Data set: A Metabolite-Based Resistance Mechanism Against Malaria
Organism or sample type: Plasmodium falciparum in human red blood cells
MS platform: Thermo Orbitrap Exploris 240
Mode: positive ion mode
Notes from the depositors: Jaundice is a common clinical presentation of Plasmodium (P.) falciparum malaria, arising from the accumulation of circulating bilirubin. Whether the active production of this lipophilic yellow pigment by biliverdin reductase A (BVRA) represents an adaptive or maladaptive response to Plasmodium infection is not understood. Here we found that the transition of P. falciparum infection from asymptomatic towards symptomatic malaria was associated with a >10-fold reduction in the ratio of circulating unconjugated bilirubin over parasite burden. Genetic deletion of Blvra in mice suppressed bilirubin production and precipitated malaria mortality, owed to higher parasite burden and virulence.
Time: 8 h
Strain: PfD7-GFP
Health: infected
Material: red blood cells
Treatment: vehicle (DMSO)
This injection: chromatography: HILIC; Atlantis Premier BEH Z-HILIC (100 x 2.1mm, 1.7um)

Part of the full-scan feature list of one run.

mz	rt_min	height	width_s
159.9689	0.04	3.9e5	4
110.0198	0.04	3.7e5	4
328.9148	0.04	3.1e5	3
287.8884	0.04	2.7e5	3
89.5065	0.04	2.5e5	4
200.9954	0.04	1.6e5	4
98.5118	0.04	1.2e5	3
140.9614	0.04	1.1e5	4
139.9630	0.04	9.4e4	4
115.1227	0.06	1.7e5	3
184.1805	0.06	9.5e4	4
154.9900	0.06	7.2e4	4
85.0758	0.17	3.5e5	4
393.3384	0.17	9.5e4	37
98.0710	0.17	8.0e4	22
707.4897	0.71	1.3e5	5
721.5057	0.71	1.1e5	5
680.4792	0.72	4.2e5	6
663.4525	0.72	2.2e5	6
750.4056	0.72	2.0e5	6
554.1750	0.72	1.8e5	5
628.1936	0.72	1.6e5	5
146.9801	0.72	1.2e5	27
702.2123	0.72	9.3e4	4
637.4672	0.74	8.3e4	5
615.4538	0.74	8.3e4	5
659.4802	0.74	8.2e4	5
703.5065	0.74	7.7e4	5
725.5192	0.74	7.6e4	5
448.2898	0.74	7.5e4	5
557.4128	0.74	7.2e4	5
689.4909	0.74	7.2e4	5
645.4650	0.74	7.0e4	6
579.4256	0.74	6.4e4	6
593.4409	0.74	6.4e4	6
681.9950	0.74	6.0e4	4
549.4149	0.74	5.9e4	4
325.2005	0.75	3.2e5	6
644.4932	0.75	2.5e5	5
438.3783	0.75	2.4e5	7
394.3522	0.75	2.3e5	6
482.4044	0.75	2.1e5	7
333.2995	0.75	1.9e5	5
576.4096	0.75	1.9e5	5
532.3837	0.75	1.7e5	5
688.5193	0.75	1.5e5	6
620.4357	0.75	1.5e5	5
488.3575	0.75	1.5e5	5
370.2582	0.75	1.5e5	6
378.3572	0.75	1.3e5	5
616.4618	0.75	1.1e5	6
732.5455	0.75	1.0e5	5
444.3313	0.75	8.7e4	5
623.4514	0.75	8.2e4	5
601.4386	0.75	7.9e4	6
667.4779	0.75	7.9e4	6
535.3995	0.75	7.9e4	5
524.3605	0.75	7.8e4	6
400.3051	0.75	7.7e4	6
322.2947	0.75	7.4e4	6
614.4827	0.75	7.2e4	6
568.3865	0.75	7.2e4	6
674.5036	0.75	6.7e4	5
267.1716	0.75	6.3e4	8
546.3734	0.75	6.3e4	6
480.3341	0.75	6.1e4	5
514.3758	0.75	6.0e4	5
485.8568	0.75	6.0e4	4
558.4202	0.77	1.9e5	5
308.2791	0.77	1.5e5	6
291.2526	0.77	9.4e4	6
356.2791	0.77	9.0e4	6
661.1550	0.77	8.1e4	6
396.3313	0.77	7.7e4	5
293.1744	0.77	7.2e4	7
301.1542	0.77	6.9e4	5
440.3574	0.77	6.7e4	7
358.2947	0.77	6.6e4	5
352.3053	0.77	6.5e4	6
426.3054	0.77	6.0e4	6
274.1463	0.77	5.9e4	6
500.3786	0.79	3.7e5	6
460.2686	0.79	3.0e5	6
294.2270	0.79	2.9e5	6
432.2374	0.79	2.3e5	6
277.2005	0.79	1.7e5	5
171.1377	0.79	1.7e5	5
343.1283	0.79	1.6e5	6
415.2109	0.79	1.4e5	5
208.0965	0.79	1.4e5	5
322.2583	0.79	1.3e5	5
719.4653	0.79	1.2e5	7
359.1596	0.79	1.1e5	7
438.3419	0.79	1.1e5	6
394.3157	0.79	9.4e4	6
653.4258	0.79	9.1e4	7
356.2426	0.79	9.1e4	5
330.2634	0.79	8.6e4	6
482.3681	0.79	8.3e4	7
386.2532	0.79	8.2e4	6
